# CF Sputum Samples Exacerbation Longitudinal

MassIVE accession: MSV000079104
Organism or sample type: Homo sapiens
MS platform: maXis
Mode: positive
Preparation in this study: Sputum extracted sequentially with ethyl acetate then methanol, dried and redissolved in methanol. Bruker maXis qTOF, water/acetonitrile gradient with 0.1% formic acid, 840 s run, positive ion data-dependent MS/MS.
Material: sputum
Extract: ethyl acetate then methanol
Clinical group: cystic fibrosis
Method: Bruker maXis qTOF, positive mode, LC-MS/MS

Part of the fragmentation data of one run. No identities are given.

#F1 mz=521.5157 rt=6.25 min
{339.2932, 999} | {459.2523, 825} | {519.3333, 642} | {451.4939, 546} | {104.1088, 528} | {460.2588, 408} | {480.4925, 279} | {340.2996, 277} | {105.1134, 253} | {184.0771, 223} | {461.2558, 190} | {444.2106, 181} | {478.7708, 166} | {502.5390, 166} | {404.4929, 162} | {442.4900, 162} | {502.3330, 162} | {163.1518, 157}

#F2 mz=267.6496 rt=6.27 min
{184.0735, 999} | {112.9911, 877} | {104.1070, 578} | {162.9490, 528} | {228.9759, 356} | {131.0016, 294} | {180.9585, 259} | {198.9698, 227} | {210.9709, 227} | {98.9877, 219} | {181.0270, 214} | {254.9924, 204} | {112.0166, 202} | {230.9376, 177} | {216.9854, 174} | {79.9163, 167} | {149.0153, 167} | {158.0447, 167}

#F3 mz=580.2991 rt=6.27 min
{104.1082, 999} | {534.2860, 482} | {478.2629, 422} | {449.2068, 420} | {431.6913, 316} | {580.3026, 316} | {482.7461, 275} | {184.0762, 256} | {475.2298, 256} | {475.2208, 249} | {314.0731, 230} | {105.1142, 225} | {496.2806, 216} | {437.2033, 206} | {500.5734, 202} | {467.2194, 195} | {419.1847, 185} | {240.0321, 169}

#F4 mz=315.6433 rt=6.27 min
{184.0769, 999} | {112.9937, 740} | {214.9176, 401} | {167.0477, 331} | {192.9564, 292} | {256.0054, 284} | {104.1075, 270} | {268.1569, 270} | {240.1120, 223} | {258.2856, 214} | {296.0640, 203} | {311.1967, 203} | {136.9408, 200} | {273.0781, 200} | {210.9737, 189} | {296.9070, 189} | {163.9969, 186} | {175.0286, 186}

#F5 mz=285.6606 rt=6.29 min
{184.0753, 999} | {260.9379, 526} | {112.9947, 501} | {268.3055, 421} | {104.1054, 383} | {131.0040, 362} | {162.9444, 346} | {192.9590, 322} | {180.9610, 291} | {216.9563, 288} | {258.0398, 244} | {242.2479, 226} | {207.8923, 216} | {244.9336, 213} | {158.0422, 210} | {198.9840, 210} | {230.9315, 210} | {245.0687, 204}

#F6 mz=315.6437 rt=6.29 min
{214.9156, 999} | {184.0718, 957} | {158.0362, 702} | {230.9346, 575} | {195.9871, 569} | {296.0659, 551} | {112.9951, 545} | {252.9131, 454} | {250.9042, 448} | {177.0062, 430} | {213.0053, 430} | {290.1321, 418} | {163.0730, 400} | {247.1230, 400} | {277.9041, 400} | {105.1101, 375} | {237.9952, 375} | {139.1482, 369}

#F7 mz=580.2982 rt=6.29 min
{104.1063, 999} | {580.2933, 323} | {473.1914, 281} | {535.2944, 281} | {478.2638, 269} | {286.0347, 232} | {496.2845, 229} | {475.2135, 217} | {482.0205, 211} | {283.9886, 205} | {181.1422, 196} | {347.8665, 196} | {521.7972, 196} | {467.2101, 193} | {485.3119, 187} | {449.2037, 181} | {109.0993, 172} | {466.2126, 172}

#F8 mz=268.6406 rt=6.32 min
{136.9312, 999} | {206.9364, 778} | {240.9487, 768} | {97.9934, 736} | {209.1655, 662} | {137.0317, 641} | {163.1518, 641} | {180.9627, 631} | {231.9125, 599} | {158.0397, 589} | {251.1281, 589} | {162.9510, 568} | {254.9015, 568} | {149.0104, 558} | {184.0756, 558} | {198.9656, 558} | {226.0192, 547} | {118.9213, 526}

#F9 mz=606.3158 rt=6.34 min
{104.1076, 999} | {240.0995, 416} | {504.2814, 356} | {506.2830, 317} | {476.2230, 315} | {560.3163, 280} | {606.3087, 266} | {184.0755, 264} | {475.2201, 264} | {505.2778, 225} | {162.9485, 214} | {501.2273, 211} | {458.2073, 172} | {286.0406, 163} | {451.8055, 163} | {524.2823, 158} | {561.3014, 156} | {474.8119, 154}

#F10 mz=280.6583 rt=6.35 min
{136.9322, 999} | {184.0742, 911} | {154.9431, 434} | {192.9620, 342} | {112.9938, 293} | {240.1038, 292} | {104.1083, 273} | {162.9473, 245} | {210.9700, 244} | {181.0277, 232} | {228.9820, 230} | {118.9221, 224} | {139.0308, 207} | {125.0007, 190} | {166.0670, 188} | {140.9263, 180} | {174.9466, 168} | {185.0804, 162}

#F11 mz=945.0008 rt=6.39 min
{104.1086, 999} | {448.0780, 666} | {832.5182, 666} | {533.2657, 573} | {643.8591, 573} | {438.2868, 562} | {570.8086, 541} | {808.7337, 541} | {827.0892, 541} | {126.9479, 531} | {853.7666, 531} | {826.9404, 500} | {693.0885, 489} | {546.1931, 448} | {562.2725, 427} | {849.0339, 395} | {779.2155, 375} | {871.9122, 375}

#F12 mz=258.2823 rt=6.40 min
{236.9515, 999} | {198.9212, 455} | {136.9309, 359} | {162.9479, 327} | {252.9558, 279} | {200.9266, 256} | {193.0587, 236} | {210.9717, 194} | {199.9268, 191} | {234.9424, 191} | {169.0199, 179} | {104.1053, 171} | {217.9453, 171} | {118.9191, 168} | {216.9435, 168} | {239.9365, 168} | {218.9394, 157} | {131.0026, 151}

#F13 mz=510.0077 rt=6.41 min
{508.2789, 999} | {184.0772, 455} | {507.2726, 434} | {176.9956, 425} | {388.8931, 332} | {473.7933, 332} | {455.0730, 327} | {353.2770, 298} | {125.0024, 289} | {448.0864, 285} | {104.1077, 276} | {314.2868, 276} | {480.9724, 276} | {416.0806, 272} | {433.3137, 268} | {162.1366, 259} | {214.0872, 259} | {371.8862, 259}

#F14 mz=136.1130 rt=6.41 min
{106.0692, 999} | {121.0913, 552} | {107.0760, 500} | {118.0634, 500} | {116.9312, 464} | {122.0737, 430} | {124.9757, 430} | {118.9300, 421} | {134.0981, 412} | {119.0711, 333} | {120.0809, 298}

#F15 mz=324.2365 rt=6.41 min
{184.0747, 999} | {159.0721, 983} | {324.2342, 814} | {180.9569, 781} | {280.9448, 774} | {289.9288, 701} | {172.0786, 653} | {112.9889, 628} | {290.9123, 612} | {271.8068, 588} | {154.9377, 572} | {160.0753, 572} | {209.1453, 556} | {286.8903, 556} | {144.0526, 548} | {282.1403, 532} | {222.9419, 516} | {322.2146, 516}

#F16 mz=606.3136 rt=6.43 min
{560.3040, 999} | {104.1083, 634} | {504.2734, 384} | {475.2143, 289} | {606.3094, 236} | {501.2386, 231} | {505.2812, 194} | {561.3132, 157} | {288.0376, 153} | {562.3481, 150} | {102.9281, 148} | {288.9300, 148} | {488.7685, 146} | {509.2586, 146} | {194.0749, 143} | {459.2132, 141} | {487.0540, 141} | {506.4817, 141}

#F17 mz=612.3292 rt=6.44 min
{485.2721, 999} | {544.3444, 660} | {545.3488, 512} | {104.1052, 399} | {505.8459, 254} | {383.0956, 222} | {610.3166, 212} | {395.4483, 208} | {99.0443, 205} | {262.0848, 205} | {149.0639, 194} | {487.2746, 194} | {492.4537, 194} | {525.2306, 191} | {105.1081, 187} | {486.2645, 187} | {274.0327, 184} | {413.2761, 176}

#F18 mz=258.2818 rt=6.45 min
{216.9303, 999} | {200.9282, 816} | {136.9294, 637} | {234.9414, 439} | {218.9377, 410} | {236.9512, 410} | {237.9501, 410} | {154.9451, 367} | {198.9712, 367} | {235.9382, 323} | {120.9439, 314} | {122.0231, 304} | {198.9195, 304} | {213.9445, 304} | {222.9360, 290} | {230.9376, 290} | {252.9488, 285} | {240.8993, 280}

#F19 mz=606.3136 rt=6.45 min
{104.1064, 999} | {504.2892, 617} | {226.0192, 503} | {376.9232, 477} | {472.9836, 445} | {512.6183, 420} | {284.0590, 382} | {606.3146, 382} | {450.1193, 375} | {398.8592, 363} | {508.7730, 363} | {355.0786, 356} | {105.0999, 344} | {340.0747, 344} | {340.2289, 344} | {561.1311, 337} | {511.5510, 331} | {521.7972, 325}

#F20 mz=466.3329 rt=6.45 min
{292.3008, 999} | {293.3077, 327} | {155.0089, 180} | {370.8844, 177} | {311.3124, 155} | {390.2856, 149} | {419.1829, 136} | {294.3106, 121} | {436.8963, 121} | {124.9957, 114} | {386.0344, 114} | {363.2366, 113} | {214.9179, 110} | {295.3179, 106} | {249.9436, 105} | {332.8738, 105} | {142.0260, 103} | {339.9426, 101}

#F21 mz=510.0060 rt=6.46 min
{184.0733, 999} | {339.2964, 500} | {492.3551, 294} | {508.2822, 280} | {394.8628, 239} | {388.8932, 200} | {469.8336, 195} | {491.2929, 195} | {453.7154, 192} | {185.0779, 173} | {363.6653, 173} | {485.2856, 170} | {434.8230, 167} | {139.1153, 165} | {405.9134, 165} | {494.0228, 165} | {467.5199, 156} | {507.2733, 154}

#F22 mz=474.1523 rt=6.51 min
{417.0952, 999} | {433.1244, 766} | {435.1109, 595} | {434.1430, 393} | {451.1248, 358} | {418.0950, 338} | {452.1302, 330} | {453.1342, 330} | {377.0546, 303} | {314.8892, 260} | {343.1609, 253} | {342.8402, 245} | {374.8011, 237} | {340.9010, 233} | {400.6936, 229} | {426.2133, 229} | {451.1563, 229} | {337.1925, 218}

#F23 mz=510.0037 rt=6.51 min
{339.2946, 999} | {508.2886, 671} | {104.1058, 631} | {339.2605, 543} | {388.9099, 536} | {383.3566, 527} | {248.9409, 519} | {345.6614, 503} | {397.8622, 496} | {302.8935, 480} | {356.2346, 456} | {357.3623, 440} | {235.1667, 431} | {287.1061, 431} | {222.0098, 424} | {452.2011, 424} | {167.0849, 416} | {105.1081, 408}

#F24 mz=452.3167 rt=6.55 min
{280.3023, 999} | {298.3117, 704} | {104.1046, 362} | {255.0350, 326} | {370.8776, 326} | {295.1367, 316} | {388.8824, 316} | {120.0896, 310} | {318.8475, 310} | {100.9929, 305} | {324.9103, 295} | {329.8797, 295} | {264.9439, 290} | {183.0947, 280} | {401.1678, 280} | {423.1374, 280} | {124.9556, 274} | {379.2899, 269}

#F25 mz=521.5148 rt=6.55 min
{184.0761, 999} | {498.4933, 414} | {339.2927, 410} | {443.8709, 305} | {507.5010, 280} | {431.3605, 272} | {426.9820, 243} | {140.1454, 240} | {472.3260, 236} | {434.3127, 225} | {434.8894, 225} | {301.1814, 222} | {405.0437, 222} | {445.2010, 222} | {197.9394, 218} | {338.1433, 218} | {363.2935, 214} | {451.5095, 214}

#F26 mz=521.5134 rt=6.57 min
{184.0754, 999} | {395.4800, 821} | {468.2130, 755} | {477.8089, 755} | {410.3682, 744} | {369.1663, 710} | {508.0146, 688} | {135.0100, 666} | {385.0848, 666} | {431.0836, 666} | {226.1508, 655} | {238.1365, 655} | {250.0758, 655} | {471.2712, 621} | {500.3864, 599} | {155.0120, 588} | {351.1667, 588} | {463.5222, 588}

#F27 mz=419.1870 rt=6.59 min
{419.1853, 999} | {345.0400, 335} | {139.0074, 315} | {145.0840, 306} | {206.9379, 296} | {235.9120, 291} | {293.8525, 291} | {307.8773, 282} | {344.8183, 282} | {330.9940, 272} | {356.3322, 258} | {213.0576, 253} | {284.8709, 253} | {326.8827, 253} | {257.1529, 244} | {354.9173, 244} | {188.9112, 239} | {312.8806, 234}

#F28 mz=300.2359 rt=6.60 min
{300.2364, 999} | {172.0777, 302} | {260.9165, 238} | {171.0155, 223} | {198.8954, 220} | {104.1066, 211} | {237.9338, 208} | {118.9213, 205} | {169.0225, 193} | {218.9012, 193} | {192.9694, 190} | {136.9377, 184} | {147.9918, 181} | {280.0915, 178} | {213.9387, 175} | {223.8671, 175} | {212.9223, 172} | {159.0699, 169}

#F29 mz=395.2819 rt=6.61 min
{312.9202, 999} | {327.1863, 668} | {198.0318, 541} | {226.0102, 503} | {294.8995, 488} | {224.9135, 451} | {393.2140, 443} | {260.9197, 428} | {192.0424, 398} | {395.2784, 398} | {331.2221, 390} | {314.0469, 360} | {235.8600, 353} | {238.9910, 338} | {252.8783, 323} | {261.9527, 315} | {304.9370, 315} | {367.8902, 308}

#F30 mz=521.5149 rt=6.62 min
{184.0693, 999} | {460.8011, 930} | {340.9782, 919} | {442.5092, 850} | {490.3084, 838} | {424.4771, 792} | {347.2097, 781} | {451.5179, 781} | {371.1075, 758} | {503.8158, 712} | {505.3447, 712} | {480.4849, 700} | {222.9419, 689} | {505.8056, 689} | {105.1121, 678} | {360.8925, 666} | {362.9408, 666} | {480.9899, 643}

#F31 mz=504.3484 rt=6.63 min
{504.3522, 999} | {125.0001, 365} | {445.2754, 333} | {241.1063, 241} | {341.3048, 235} | {339.3019, 228} | {388.8078, 222} | {240.0987, 219} | {163.0182, 212} | {444.9449, 212} | {423.3380, 206} | {352.8694, 203} | {184.0786, 200} | {415.3096, 200} | {348.1189, 197} | {432.3324, 184} | {442.2135, 184} | {502.7264, 181}

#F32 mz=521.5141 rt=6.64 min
{339.2891, 999} | {519.3295, 441} | {480.1173, 407} | {420.1868, 395} | {480.9811, 395} | {501.5892, 395} | {478.2614, 372} | {516.9894, 372} | {460.2929, 366} | {109.0642, 360} | {104.1046, 349} | {457.4110, 337} | {185.0875, 325} | {232.0853, 325} | {414.2801, 325} | {457.8027, 320} | {477.2653, 320} | {498.4740, 320}

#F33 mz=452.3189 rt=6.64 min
{280.3073, 999} | {359.2512, 809} | {281.3097, 690} | {364.8732, 682} | {298.3131, 658} | {181.0243, 539} | {367.3827, 531} | {368.8849, 531} | {418.8619, 500} | {251.0839, 491} | {155.0175, 444} | {231.1826, 444} | {432.8623, 436} | {323.2336, 428} | {340.8422, 428} | {267.0375, 412} | {186.9523, 404} | {317.3957, 404}

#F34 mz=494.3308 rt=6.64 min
{353.3076, 999} | {184.0743, 972} | {354.3084, 497} | {185.0875, 437} | {104.1092, 415} | {222.9836, 388} | {429.0942, 360} | {479.2412, 344} | {338.8940, 333} | {380.8513, 333} | {319.3318, 328} | {105.1121, 322} | {144.0693, 322} | {336.3452, 317} | {364.0487, 317} | {153.1346, 306} | {166.0678, 306} | {220.9377, 306}

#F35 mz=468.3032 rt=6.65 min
{468.3037, 999} | {302.1527, 472} | {299.0851, 272} | {223.0905, 268} | {314.8833, 268} | {349.6616, 268} | {429.8490, 259} | {378.1180, 255} | {447.3831, 255} | {404.9236, 251} | {410.8279, 251} | {204.0223, 242} | {341.2465, 242} | {424.1860, 242} | {427.3440, 238} | {463.5051, 238} | {403.8630, 230} | {416.7588, 230}

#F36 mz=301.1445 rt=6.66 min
{154.9413, 999} | {136.9296, 825} | {236.9310, 770} | {194.9103, 733} | {183.9035, 669} | {162.0403, 660} | {162.9282, 641} | {236.9525, 623} | {166.0934, 586} | {216.9270, 550} | {162.9739, 532} | {254.9521, 522} | {266.9497, 522} | {233.8958, 513} | {234.9318, 513} | {228.9910, 504} | {184.0844, 495} | {258.9176, 486}

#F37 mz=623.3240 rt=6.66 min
{623.3301, 999} | {283.0227, 836} | {443.2560, 836} | {176.9945, 717} | {461.2758, 535} | {540.0046, 478} | {341.3040, 387} | {424.8052, 368} | {284.0288, 358} | {393.3180, 344} | {444.2735, 330} | {540.0393, 330} | {203.0512, 325} | {391.7920, 296} | {104.1086, 291} | {462.2714, 291} | {463.2694, 282} | {512.2490, 277}

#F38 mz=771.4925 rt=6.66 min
{771.4976, 999} | {184.0739, 137} | {302.1770, 137} | {234.1454, 130} | {653.7833, 121} | {769.2588, 121} | {252.1636, 107} | {629.1228, 102} | {609.7759, 95} | {562.8012, 93} | {588.7881, 93} | {493.2932, 91} | {650.7148, 82} | {677.2263, 82} | {727.4075, 82} | {370.9619, 79} | {739.7025, 79} | {726.2647, 75}

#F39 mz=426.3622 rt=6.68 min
{309.2819, 999} | {360.8585, 606} | {347.2283, 565} | {125.1537, 489} | {270.9151, 482} | {186.9305, 469} | {353.2321, 455} | {195.1787, 441} | {365.2268, 441} | {290.8988, 434} | {357.2231, 427} | {390.8511, 413} | {295.3214, 400} | {249.9279, 386} | {332.8976, 379} | {292.2071, 365} | {362.8574, 344} | {223.9207, 331}

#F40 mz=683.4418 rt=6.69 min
{683.4406, 999} | {640.2786, 195} | {308.2440, 153} | {500.8852, 133} | {573.7079, 118} | {620.7695, 112} | {442.0279, 106} | {587.0751, 106} | {578.7672, 104} | {415.3218, 102} | {540.8342, 102} | {570.8561, 97} | {413.2518, 95} | {624.8272, 91} | {648.8023, 91} | {286.1627, 89} | {514.8151, 89} | {464.9115, 87}

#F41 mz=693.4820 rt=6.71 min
{693.4838, 999} | {559.3975, 72} | {557.1827, 55} | {551.2559, 47} | {414.2720, 45} | {424.8421, 44} | {421.8406, 41} | {504.3073, 39} | {666.3115, 39} | {454.2073, 36} | {644.0106, 36} | {669.4747, 36} | {536.8058, 33} | {602.7294, 33} | {301.1469, 32} | {395.8481, 32} | {419.1905, 32} | {133.0860, 32}

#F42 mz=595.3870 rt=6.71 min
{595.3856, 999} | {410.3481, 103} | {505.3044, 99} | {505.2284, 98} | {507.1672, 98} | {353.8383, 93} | {367.1806, 92} | {499.2652, 90} | {555.3661, 86} | {429.3169, 85} | {366.8565, 82} | {593.1569, 82} | {502.7398, 80} | {144.0813, 79} | {526.2905, 75} | {477.0305, 73} | {487.2517, 72} | {592.4301, 72}

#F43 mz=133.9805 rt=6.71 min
{121.0903, 999} | {116.9265, 490} | {124.9757, 369} | {133.9803, 357} | {110.9736, 285} | {132.0663, 266} | {103.0533, 254} | {120.0787, 248}

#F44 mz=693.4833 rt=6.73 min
{693.4867, 999} | {301.1503, 142} | {477.2479, 106} | {585.1719, 102} | {554.0724, 95} | {144.0861, 91} | {528.8400, 91} | {520.2844, 85} | {563.7789, 82} | {263.9730, 81} | {516.5596, 81} | {414.2801, 78} | {569.2738, 78} | {654.0952, 78} | {684.3455, 78} | {579.7875, 77} | {609.7365, 72} | {186.1694, 71}

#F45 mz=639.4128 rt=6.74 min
{639.4141, 999} | {458.2542, 137} | {516.4240, 130} | {623.5792, 110} | {480.8153, 109} | {184.0762, 105} | {578.2120, 98} | {175.0286, 96} | {554.8035, 96} | {363.0014, 94} | {561.2961, 87} | {339.2878, 85} | {592.1927, 85} | {595.2673, 85} | {619.7880, 85} | {374.9128, 84} | {390.8550, 84} | {476.8045, 84}

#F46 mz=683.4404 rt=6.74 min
{683.4366, 999} | {639.2466, 246} | {444.7309, 235} | {639.3070, 231} | {476.5786, 224} | {570.8561, 224} | {665.8082, 220} | {640.3289, 216} | {643.9966, 212} | {527.2211, 209} | {540.7740, 205} | {580.1709, 205} | {404.2591, 201} | {324.2936, 190} | {590.8085, 190} | {494.2484, 183} | {588.7737, 175} | {301.1400, 171}

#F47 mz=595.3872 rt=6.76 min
{595.3876, 999} | {526.2969, 83} | {479.0364, 80} | {532.9946, 76} | {491.2179, 74} | {107.9737, 69} | {495.3065, 69} | {440.8655, 67} | {484.8007, 66} | {498.7584, 64} | {544.1067, 64} | {296.1565, 63} | {184.0762, 61} | {530.3055, 61} | {104.1086, 60} | {216.9856, 60} | {227.0106, 60} | {244.1225, 60}

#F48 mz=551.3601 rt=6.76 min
{551.3626, 999} | {495.2916, 67} | {353.9020, 62} | {217.0882, 59} | {266.2608, 56} | {381.9823, 54} | {200.0169, 53} | {445.1213, 53} | {115.9622, 52} | {504.3430, 52} | {251.9140, 50} | {321.9004, 50} | {395.4601, 48} | {395.4759, 47} | {237.1455, 46} | {474.8336, 44} | {508.8089, 44} | {442.2539, 43}

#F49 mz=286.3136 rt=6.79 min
{252.9448, 999} | {216.9225, 821} | {210.9191, 533} | {251.9203, 533} | {269.9174, 525} | {149.0128, 508} | {245.0531, 500} | {216.9680, 483} | {232.9593, 483} | {245.9013, 474} | {198.9150, 466} | {192.9066, 449} | {199.0863, 440} | {260.9214, 440} | {180.9038, 432} | {200.0197, 432} | {254.8824, 423} | {277.9638, 423}

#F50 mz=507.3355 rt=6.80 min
{507.3328, 999} | {505.3484, 103} | {449.2161, 102} | {446.2798, 101} | {428.8657, 97} | {370.8814, 94} | {504.3512, 94} | {241.9599, 90} | {163.0281, 85} | {364.1816, 82} | {462.2700, 80} | {397.1995, 79} | {373.9594, 75} | {464.1094, 75} | {120.0874, 69} | {124.9979, 67} | {393.2075, 67} | {422.8795, 67}

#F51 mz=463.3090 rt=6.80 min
{463.3091, 999} | {337.2071, 105} | {320.9084, 60} | {398.1758, 59} | {390.3634, 59} | {127.0354, 57} | {331.1786, 55} | {337.1620, 55} | {224.1053, 54} | {323.3696, 53} | {241.9692, 52} | {168.0459, 47} | {338.1653, 47} | {378.3619, 47} | {445.1885, 47} | {310.9193, 46} | {389.8484, 46} | {390.8000, 45}

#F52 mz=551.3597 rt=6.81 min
{551.3619, 999} | {432.4938, 203} | {168.9734, 197} | {413.2923, 191} | {466.2771, 176} | {547.1237, 176} | {461.2641, 173} | {443.2380, 164} | {456.8238, 164} | {480.4924, 164} | {122.0231, 154} | {184.0789, 151} | {378.2767, 151} | {261.0162, 148} | {341.3014, 148} | {431.8236, 148} | {396.8387, 142} | {451.1839, 139}

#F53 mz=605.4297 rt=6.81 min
{605.4284, 999} | {434.3085, 684} | {560.7776, 675} | {213.1651, 612} | {156.0818, 531} | {426.8381, 522} | {532.8154, 504} | {506.2936, 459} | {191.0701, 450} | {459.3455, 441} | {559.7836, 405} | {147.0636, 396} | {544.1577, 378} | {274.9394, 360} | {390.8354, 360} | {472.8192, 360} | {547.3798, 360} | {381.3758, 351}

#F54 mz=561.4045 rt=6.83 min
{561.4091, 999} | {113.1315, 484} | {417.8402, 454} | {339.9793, 405} | {442.5009, 362} | {270.3226, 355} | {464.8557, 349} | {494.7751, 349} | {472.8408, 325} | {123.0828, 319} | {220.9258, 319} | {318.0555, 306} | {398.1322, 288} | {389.9034, 282} | {399.8654, 282} | {430.2287, 282} | {506.7818, 282} | {135.0054, 276}

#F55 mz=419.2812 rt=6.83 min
{419.2805, 999} | {306.9177, 324} | {289.1093, 292} | {124.0297, 273} | {390.0803, 237} | {111.0434, 233} | {284.8545, 226} | {293.1536, 226} | {158.9618, 222} | {290.8988, 211} | {149.0250, 204} | {292.9049, 200} | {342.8876, 197} | {313.1341, 190} | {370.8584, 182} | {377.1684, 182} | {417.2709, 182} | {140.9594, 179}

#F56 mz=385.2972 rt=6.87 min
{385.2957, 999} | {353.8983, 123} | {150.0569, 118} | {252.9258, 116} | {367.3751, 115} | {184.0762, 113} | {296.9276, 113} | {163.1544, 111} | {248.8813, 111} | {324.3282, 108} | {172.9558, 101} | {301.9106, 101} | {304.8988, 100} | {188.9249, 96} | {192.9625, 96} | {320.8764, 96} | {368.9063, 95} | {229.1928, 91}

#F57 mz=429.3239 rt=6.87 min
{429.3224, 999} | {297.2785, 294} | {98.0982, 230} | {149.1003, 230} | {334.8680, 217} | {394.8589, 213} | {370.8546, 207} | {117.1138, 204} | {320.8942, 204} | {176.0464, 200} | {149.0274, 194} | {174.1507, 188} | {298.8752, 188} | {343.2420, 188} | {100.9889, 184} | {235.9854, 184} | {310.9369, 181} | {158.9618, 171}

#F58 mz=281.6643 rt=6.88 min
{136.9362, 999} | {150.0276, 937} | {184.0749, 937} | {104.1066, 901} | {112.9918, 892} | {210.9764, 669} | {182.9439, 651} | {260.9133, 642} | {214.9383, 624} | {123.1115, 598} | {144.0001, 598} | {168.9475, 589} | {239.0218, 589} | {180.9511, 580} | {130.0273, 571} | {158.0472, 562} | {200.9440, 553} | {242.9516, 544}

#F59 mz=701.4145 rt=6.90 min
{701.4190, 999} | {409.2885, 213} | {184.0802, 207} | {657.0900, 168} | {315.1127, 151} | {410.2961, 139} | {411.3323, 139} | {211.1239, 137} | {659.1038, 130} | {366.8336, 122} | {555.3500, 118} | {338.1580, 114} | {367.1828, 112} | {200.1717, 110} | {316.1064, 106} | {559.8213, 106} | {659.0867, 106} | {639.1511, 104}

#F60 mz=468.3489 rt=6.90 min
{294.3172, 999} | {295.3197, 643} | {312.3355, 364} | {367.8750, 300} | {382.1535, 300} | {386.9147, 296} | {192.8873, 288} | {430.8523, 288} | {330.8781, 271} | {356.8434, 271} | {373.8077, 262} | {392.8311, 258} | {357.1780, 254} | {399.8217, 254} | {352.8944, 250} | {411.9138, 250} | {354.8774, 245} | {350.8945, 241}

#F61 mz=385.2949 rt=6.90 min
{385.2963, 999} | {163.1467, 696} | {267.1671, 606} | {303.1840, 589} | {285.1715, 464} | {160.9250, 452} | {316.8889, 410} | {293.9890, 404} | {158.9743, 399} | {288.1355, 392} | {213.9096, 375} | {268.1639, 369} | {300.8948, 369} | {152.9524, 357} | {304.1868, 357} | {137.0177, 351} | {321.3685, 345} | {222.0929, 333}

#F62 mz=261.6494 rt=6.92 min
{200.9254, 999} | {218.9390, 889} | {220.9347, 450} | {236.9533, 440} | {173.9455, 305} | {135.1141, 300} | {255.8811, 300} | {254.9707, 295} | {159.1174, 290} | {102.9281, 285} | {252.9448, 280} | {182.9843, 275} | {136.9315, 270} | {107.0842, 265} | {180.9333, 265} | {125.0001, 260} | {98.9711, 255} | {140.9428, 255}

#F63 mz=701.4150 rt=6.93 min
{701.4125, 999} | {657.0859, 710} | {591.8199, 562} | {275.1110, 500} | {658.2520, 500} | {185.1741, 445} | {184.0723, 437} | {616.2555, 437} | {659.0843, 429} | {138.0517, 414} | {598.0382, 414} | {511.3125, 382} | {482.5319, 367} | {537.1055, 367} | {520.1483, 359} | {563.9775, 359} | {155.0095, 351} | {226.9488, 351}

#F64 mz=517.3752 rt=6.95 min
{517.3747, 999} | {420.8343, 249} | {284.2032, 230} | {448.3518, 227} | {288.0714, 209} | {300.8707, 205} | {304.8954, 198} | {386.4490, 187} | {311.0106, 179} | {308.9118, 176} | {397.1797, 176} | {258.9176, 168} | {352.8731, 165} | {322.8580, 161} | {376.8614, 161} | {447.2064, 161} | {286.8873, 154} | {400.8371, 154}

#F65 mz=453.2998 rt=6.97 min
{453.2983, 999} | {413.2762, 205} | {173.0961, 180} | {346.8473, 180} | {425.8683, 169} | {378.0175, 161} | {240.9333, 151} | {133.0837, 148} | {451.7633, 148} | {264.9601, 146} | {404.8115, 146} | {292.9015, 143} | {416.8766, 143} | {342.2472, 133} | {354.8686, 133} | {323.1406, 130} | {276.9031, 125} | {372.8823, 125}

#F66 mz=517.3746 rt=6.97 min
{517.3750, 999} | {473.3048, 419} | {426.8463, 331} | {179.0083, 327} | {457.3429, 317} | {155.0070, 302} | {372.6696, 297} | {393.9221, 297} | {388.8196, 292} | {320.2920, 283} | {302.2462, 273} | {104.1086, 268} | {334.8941, 268} | {422.8345, 258} | {381.9940, 253} | {419.1879, 253} | {460.8225, 253} | {268.2715, 244}

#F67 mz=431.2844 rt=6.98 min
{429.3235, 999} | {431.2849, 751} | {311.2956, 235} | {383.1813, 114} | {321.9218, 95} | {361.8951, 94} | {360.8757, 91} | {309.1007, 89} | {149.0663, 88} | {274.9064, 88} | {357.2344, 88} | {374.9167, 88} | {406.1219, 88} | {311.3582, 87} | {370.8823, 85} | {393.8945, 81} | {276.9031, 80} | {314.8882, 80}

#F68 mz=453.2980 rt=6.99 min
{453.2990, 999} | {388.9005, 534} | {341.2355, 354} | {296.3346, 330} | {326.0736, 330} | {371.4105, 330} | {133.0860, 320} | {226.1718, 310} | {375.1672, 301} | {316.9031, 296} | {378.7762, 296} | {323.0583, 286} | {398.3784, 286} | {283.3282, 281} | {435.4000, 262} | {415.2773, 257} | {110.0704, 252} | {185.1362, 247}

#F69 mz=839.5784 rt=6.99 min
{839.5836, 999} | {711.2028, 186} | {730.2820, 155} | {836.0651, 138} | {635.1774, 127} | {379.9934, 125} | {575.7596, 125} | {668.7694, 120} | {774.1904, 120} | {774.3177, 115} | {643.0059, 112} | {690.6962, 112} | {706.7727, 112} | {572.3931, 110} | {635.3680, 105} | {158.9643, 99} | {613.0631, 99} | {739.6809, 99}

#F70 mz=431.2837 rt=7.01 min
{431.2859, 999} | {311.2969, 855} | {429.3165, 542} | {312.2996, 431} | {428.7851, 387} | {330.9287, 343} | {226.9606, 288} | {135.0840, 280} | {370.8796, 265} | {315.8623, 262} | {218.9071, 243} | {319.1888, 229} | {331.9396, 217} | {388.8510, 217} | {330.8853, 210} | {388.8920, 203} | {140.1477, 199} | {199.1930, 199}

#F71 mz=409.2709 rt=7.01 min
{409.2750, 999} | {334.8673, 429} | {357.2307, 367} | {370.8871, 302} | {337.2090, 292} | {328.9044, 264} | {339.2421, 251} | {332.8649, 247} | {406.7077, 240} | {161.0184, 230} | {264.2673, 230} | {386.8990, 216} | {306.9107, 213} | {366.8717, 213} | {232.0216, 209} | {274.9097, 203} | {337.8872, 203} | {362.2586, 203}

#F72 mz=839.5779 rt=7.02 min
{839.5724, 999} | {712.1691, 289} | {776.5789, 266} | {635.3730, 243} | {781.2278, 225} | {680.7527, 220} | {735.7241, 215} | {767.0635, 215} | {823.0876, 206} | {414.8676, 202} | {532.3102, 202} | {184.0708, 197} | {651.5273, 192} | {676.7292, 188} | {629.6221, 183} | {737.7120, 183} | {714.7048, 170} | {502.3427, 160}

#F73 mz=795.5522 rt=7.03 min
{795.5587, 999} | {184.0756, 811} | {271.1346, 197} | {104.1044, 182} | {423.1087, 170} | {690.1942, 165} | {553.7399, 161} | {184.1033, 159} | {277.1913, 159} | {101.0589, 147} | {186.0798, 147} | {222.1463, 147} | {521.1791, 138} | {228.1756, 132} | {654.8029, 129} | {518.7875, 126} | {730.2122, 126} | {767.9843, 123}

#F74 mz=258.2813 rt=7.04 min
{236.9513, 999} | {198.9246, 624} | {252.9563, 506} | {216.9475, 500} | {149.0566, 473} | {237.9553, 473} | {218.9374, 440} | {254.9594, 440} | {166.9461, 427} | {130.1044, 408} | {180.9065, 408} | {234.9570, 408} | {243.9297, 401} | {165.9985, 368} | {235.9548, 368} | {154.9431, 355} | {200.9255, 348} | {127.0063, 342}
